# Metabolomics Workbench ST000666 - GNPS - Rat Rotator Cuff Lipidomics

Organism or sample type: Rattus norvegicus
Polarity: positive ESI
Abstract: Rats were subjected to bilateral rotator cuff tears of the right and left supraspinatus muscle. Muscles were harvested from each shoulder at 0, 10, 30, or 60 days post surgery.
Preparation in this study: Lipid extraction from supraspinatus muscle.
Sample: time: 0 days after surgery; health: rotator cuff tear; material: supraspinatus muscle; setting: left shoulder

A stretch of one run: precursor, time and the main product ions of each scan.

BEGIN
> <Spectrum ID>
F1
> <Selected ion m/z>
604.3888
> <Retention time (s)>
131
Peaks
184.0729 49
213.0753 5
338.1019 4
341.3042 12
364.2612 8
390.2771 9
392.2945 10
449.3343 6
463.3429 92
510.3533 38
574.3510 34
586.3484 7
590.3764 100
END

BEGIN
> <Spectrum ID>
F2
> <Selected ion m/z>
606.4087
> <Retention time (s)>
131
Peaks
184.0732 100
463.3416 30
465.3481 13
510.3592 6
574.3475 6
586.3475 4
590.3823 18
604.3651 55
END

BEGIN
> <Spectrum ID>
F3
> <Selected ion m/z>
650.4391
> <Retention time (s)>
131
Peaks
184.0731 41
604.3641 2
606.3771 19
608.3923 32
650.4314 100
END

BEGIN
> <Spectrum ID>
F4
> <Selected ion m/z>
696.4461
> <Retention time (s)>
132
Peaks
184.0725 26
499.3363 9
618.3746 9
623.3331 14
660.4239 100
678.4248 7
682.4122 46
696.4385 64
END

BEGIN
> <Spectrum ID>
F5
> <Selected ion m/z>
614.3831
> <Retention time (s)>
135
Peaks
184.0740 8
266.2832 6
292.2998 32
310.3086 13
420.2824 5
421.3507 12
438.3016 11
438.3899 4
446.3049 21
464.3140 100
556.3442 16
573.4120 11
614.3765 60
END

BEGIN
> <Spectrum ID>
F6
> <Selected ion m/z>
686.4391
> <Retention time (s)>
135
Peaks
184.0729 24
489.3571 3
620.3939 16
630.4132 27
686.4369 100
END

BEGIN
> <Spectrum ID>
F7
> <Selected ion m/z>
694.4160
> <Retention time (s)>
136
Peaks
184.0725 24
511.3394 8
620.3891 5
630.4116 8
635.3315 10
636.3913 8
676.4032 3
686.3762 3
686.4385 73
694.4173 100
END

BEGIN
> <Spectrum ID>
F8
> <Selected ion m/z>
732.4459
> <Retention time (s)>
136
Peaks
184.0727 25
511.3373 9
635.3314 8
636.3975 4
674.4293 12
686.4366 22
694.4206 64
714.4404 3
732.4432 100
END

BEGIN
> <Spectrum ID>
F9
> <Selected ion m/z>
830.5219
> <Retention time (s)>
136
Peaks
184.0729 23
635.3264 3
636.4072 3
674.4332 8
686.4329 8
694.4161 20
732.4453 74
794.4942 5
812.5247 10
830.5308 100
END

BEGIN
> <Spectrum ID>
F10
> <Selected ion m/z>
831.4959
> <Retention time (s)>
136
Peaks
184.0721 84
185.0767 7
636.4006 8
673.3590 6
674.4360 10
686.4366 11
689.4644 7
694.4192 35
714.3953 5
732.4415 100
770.4491 6
771.4256 5
772.4755 14
773.4703 6
778.5379 6
779.5349 4
794.4910 11
794.5309 5
812.5241 50
813.4512 5
813.4928 14
813.5429 14
END

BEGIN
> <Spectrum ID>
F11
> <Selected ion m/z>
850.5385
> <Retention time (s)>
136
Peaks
184.0728 21
732.4482 14
795.5097 4
812.5362 4
813.5240 8
830.5232 45
830.5573 18
831.5229 100
832.4640 5
832.4993 10
832.5474 4
END

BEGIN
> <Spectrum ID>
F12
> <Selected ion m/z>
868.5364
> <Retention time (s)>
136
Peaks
184.0727 9
809.4587 3
810.4922 2
832.5118 2
834.5195 4
850.5189 17
852.5375 35
868.5316 100
END
